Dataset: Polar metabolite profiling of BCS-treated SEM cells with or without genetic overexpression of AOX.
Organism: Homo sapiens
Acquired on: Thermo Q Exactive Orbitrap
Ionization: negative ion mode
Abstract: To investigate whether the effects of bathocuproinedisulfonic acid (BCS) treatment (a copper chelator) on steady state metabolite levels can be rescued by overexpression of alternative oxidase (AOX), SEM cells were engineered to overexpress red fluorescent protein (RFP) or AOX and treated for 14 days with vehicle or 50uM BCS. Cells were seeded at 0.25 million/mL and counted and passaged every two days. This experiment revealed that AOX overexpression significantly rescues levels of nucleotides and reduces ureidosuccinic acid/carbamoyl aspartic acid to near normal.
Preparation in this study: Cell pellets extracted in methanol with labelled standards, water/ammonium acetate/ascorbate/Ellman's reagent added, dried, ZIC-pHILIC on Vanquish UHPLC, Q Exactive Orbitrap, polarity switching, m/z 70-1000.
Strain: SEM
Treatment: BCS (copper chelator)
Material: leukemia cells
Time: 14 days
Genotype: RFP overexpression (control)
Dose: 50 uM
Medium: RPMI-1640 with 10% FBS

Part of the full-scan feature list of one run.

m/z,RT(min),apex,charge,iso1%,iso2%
428.026,11.14,6.0e4,-,-,-
536.068,11.14,5.7e4,-,-,-
580.025,11.14,5.6e4,-,-,-
88.040,11.17,3.1e5,-,-,-
197.977,11.17,2.3e5,-,-,-
135.025,11.17,2.2e5,-,-,-
254.991,11.17,1.4e5,-,-,-
163.061,11.17,1.3e5,-,-,-
351.497,11.17,8.4e4,-,-,-
125.002,11.17,7.3e4,-,-,-
132.070,11.17,6.8e4,-,-,-
326.974,11.17,5.7e4,-,-,-
527.065,11.17,5.7e4,-,-,-
319.044,11.19,5.1e5,1,12,-
241.012,11.19,4.1e5,1,11,-
362.051,11.19,3.2e5,-,-,-
704.003,11.19,3.1e5,1,35,18
197.018,11.19,1.9e5,-,-,-
372.003,11.19,1.7e5,1,13,-
391.043,11.19,1.1e5,-,-,-
417.056,11.19,9.4e4,-,-,-
333.055,11.19,9.0e4,-,-,-
133.027,11.19,7.6e4,-,-,-
174.975,11.19,7.1e4,-,-,-
172.142,11.19,5.6e4,-,-,-
404.028,11.21,5.5e4,-,-,-
158.009,11.22,4.3e5,-,-,-
114.019,11.22,2.9e5,-,-,-
405.040,11.22,2.4e5,-,-,-
154.012,11.22,2.3e5,-,-,-
176.033,11.22,1.4e5,-,-,-
157.025,11.22,1.3e5,-,-,-
261.966,11.22,1.1e5,-,-,-
294.995,11.22,7.2e4,-,-,-
113.035,11.22,6.4e4,-,-,-
373.062,11.24,4.6e5,1,18,-
390.036,11.24,2.7e5,-,-,-
75.009,11.24,9.5e5,-,-,-
135.024,11.24,2.0e5,-,-,-
353.009,11.24,1.6e5,1,24,-
351.080,11.24,1.4e5,-,-,-
259.022,11.24,9.4e4,-,-,-
367.063,11.24,7.2e4,-,-,-
349.054,11.24,6.3e4,-,-,-
145.087,11.24,5.7e4,-,-,-
391.032,11.27,1.2e6,1,13,-
197.977,11.27,2.8e5,-,-,-
422.037,11.27,1.4e5,-,-,-
197.999,11.27,1.0e5,-,-,-
184.961,11.27,9.3e4,-,-,-
135.971,11.27,7.9e4,-,-,-
406.043,11.27,6.4e4,-,-,-
429.088,11.29,7.6e4,-,-,-
127.040,11.29,7.6e4,-,-,-
125.097,11.29,6.6e4,-,-,-
206.030,11.29,5.8e4,-,-,-
239.003,11.31,9.0e4,-,-,-
143.108,11.32,8.9e5,-,-,-
211.134,11.32,7.1e4,-,-,-
112.999,11.32,6.1e4,-,-,-
490.873,11.32,5.7e4,-,-,-
335.006,11.34,1.2e5,-,-,-
298.047,11.34,1.0e5,-,-,-
468.066,11.34,8.5e4,-,-,-
197.909,11.34,7.5e4,-,-,-
154.975,11.34,7.0e4,-,-,-
286.076,11.34,5.8e4,-,-,-
154.996,11.34,5.7e4,-,-,-
89.024,11.37,9.7e5,-,-,-
303.083,11.37,9.1e5,1,10,-
93.019,11.37,8.2e4,-,-,-
86.025,11.37,6.6e4,-,-,-
134.988,11.37,6.4e4,-,-,-
285.073,11.39,3.3e5,-,-,-
184.986,11.39,1.2e5,-,-,-
213.149,11.39,8.5e4,-,-,-
303.017,11.39,6.9e4,-,-,-
130.051,11.39,5.8e4,-,-,-
118.998,11.42,8.3e5,1,4,-
149.009,11.42,2.5e5,-,-,-
122.033,11.42,7.7e4,-,-,-
257.030,11.42,6.2e4,-,-,-
193.008,11.42,5.7e4,-,-,-
402.011,11.45,1.5e5,-,-,-
388.966,11.45,7.9e4,-,-,-
113.061,11.45,7.7e4,-,-,-
245.030,11.45,7.6e4,-,-,-
335.043,11.47,1.8e5,-,-,-
426.069,11.47,1.6e5,-,-,-
78.959,11.47,8.5e4,-,-,-
173.118,11.47,7.3e4,-,-,-
75.009,11.50,7.2e5,-,-,-
99.009,11.50,6.6e5,-,-,-
112.988,11.50,5.2e5,-,-,-
87.045,11.50,3.8e5,-,-,-
197.912,11.50,1.3e5,-,-,-
198.064,11.50,9.1e4,-,-,-
265.056,11.50,7.8e4,-,-,-
87.009,11.52,4.5e5,-,-,-
198.002,11.52,7.2e4,-,-,-
129.019,11.55,1.1e6,1,6,-
123.999,11.55,1.1e6,-,-,-
143.108,11.55,9.2e5,-,-,-
115.076,11.55,7.9e5,1,10,-
101.061,11.55,3.6e5,-,-,-
367.052,11.55,3.4e5,1,16,-
168.981,11.55,2.1e5,-,-,-
175.016,11.55,1.1e5,-,-,-
277.056,11.55,8.3e4,-,-,-
152.035,11.55,7.0e4,-,-,-
155.108,11.55,6.5e4,-,-,-
154.003,11.55,6.4e4,-,-,-
306.985,11.57,6.4e5,1,14,10
257.981,11.57,5.9e5,-,-,-
364.991,11.57,4.1e5,-,-,-
503.054,11.57,1.6e5,-,-,-
379.033,11.57,1.2e5,-,-,-
359.043,11.57,1.0e5,-,-,-
392.035,11.57,1.0e5,-,-,-
351.057,11.57,8.5e4,-,-,-
426.937,11.57,6.9e4,-,-,-
375.038,11.57,6.2e4,-,-,-
260.992,11.57,5.6e4,-,-,-
175.035,11.57,3.9e5,-,-,-
281.248,11.57,3.6e5,1,17,-
115.040,11.57,3.2e5,-,-,-
177.029,11.57,2.9e5,-,-,-
279.233,11.57,1.8e5,-,-,-
385.062,11.57,1.5e5,-,-,-
198.004,11.57,8.2e4,-,-,-
192.023,11.57,6.8e4,-,-,-
175.086,11.57,6.6e4,-,-,-
164.035,11.57,5.6e4,-,-,-
197.007,11.57,5.5e4,-,-,-
259.022,11.59,7.8e4,-,-,-
197.977,11.60,3.0e5,-,-,-
744.086,11.60,2.1e5,1,33,-
643.119,11.60,1.4e5,1,33,-
371.538,11.60,1.2e5,2,38,-
172.958,11.60,1.1e5,-,-,-
279.035,11.60,6.5e4,-,-,-
126.020,11.60,6.5e4,-,-,-
408.059,11.60,6.2e4,-,-,-
241.181,11.60,5.7e4,-,-,-
267.035,11.64,3.0e5,1,10,-
313.004,11.65,1.3e6,-,-,-
390.981,11.65,8.1e5,1,17,-
312.008,11.65,3.1e5,-,-,-
389.985,11.65,1.9e5,-,-,-
468.958,11.67,1.1e5,-,-,-
392.052,11.67,6.0e4,-,-,-
100.988,11.68,1.5e5,-,-,-
225.150,11.68,6.5e4,-,-,-
393.048,11.70,2.4e5,-,-,-
427.053,11.70,2.1e5,-,-,-
409.099,11.70,1.4e5,1,21,-
175.017,11.70,9.6e4,-,-,-
314.006,11.70,8.0e4,-,-,-
145.123,11.70,6.0e4,-,-,-
143.108,11.73,8.6e5,-,-,-
321.008,11.73,1.7e5,-,-,-
441.050,11.73,1.1e5,-,-,-
175.035,11.73,9.9e4,-,-,-
348.917,11.75,9.2e4,-,-,-
307.011,11.75,3.3e5,1,7,-
366.927,11.75,2.6e5,1,15,-
277.018,11.75,1.0e5,-,-,-
312.943,11.75,9.2e4,-,-,-
306.015,11.75,9.1e4,-,-,-
306.926,11.75,7.7e4,-,-,-
166.975,11.75,7.0e4,-,-,-
117.056,11.75,6.9e4,-,-,-
269.942,11.75,6.8e4,-,-,-
345.058,11.75,6.2e4,-,-,-
273.006,11.77,1.9e5,-,-,-
298.917,11.77,1.8e5,1,9,-
220.939,11.78,8.1e5,1,5,6
210.972,11.78,7.8e5,-,-,-
110.970,11.78,2.8e5,-,-,-
290.947,11.78,1.7e5,1,14,-
128.968,11.78,8.8e4,-,-,-
132.995,11.78,7.8e4,-,-,-
617.956,11.78,7.5e4,1,29,-
305.069,11.78,6.8e4,-,-,-
186.965,11.78,6.3e4,-,-,-
92.025,11.78,6.1e4,-,-,-
153.989,11.78,6.0e4,-,-,-
402.925,11.78,5.9e4,-,-,-
288.949,11.80,1.2e6,-,-,-
287.953,11.80,3.2e5,-,-,-
265.020,11.80,5.4e5,-,-,-
200.965,11.80,3.8e5,-,-,-
588.076,11.80,3.6e5,1,19,5
148.955,11.80,2.1e5,-,-,-
209.976,11.80,1.9e5,-,-,-
257.981,11.80,1.5e5,-,-,-
198.004,11.80,1.2e5,-,-,-
278.998,11.80,9.2e4,-,-,-
198.954,11.80,8.7e4,-,-,-
614.151,11.80,8.3e4,-,-,-
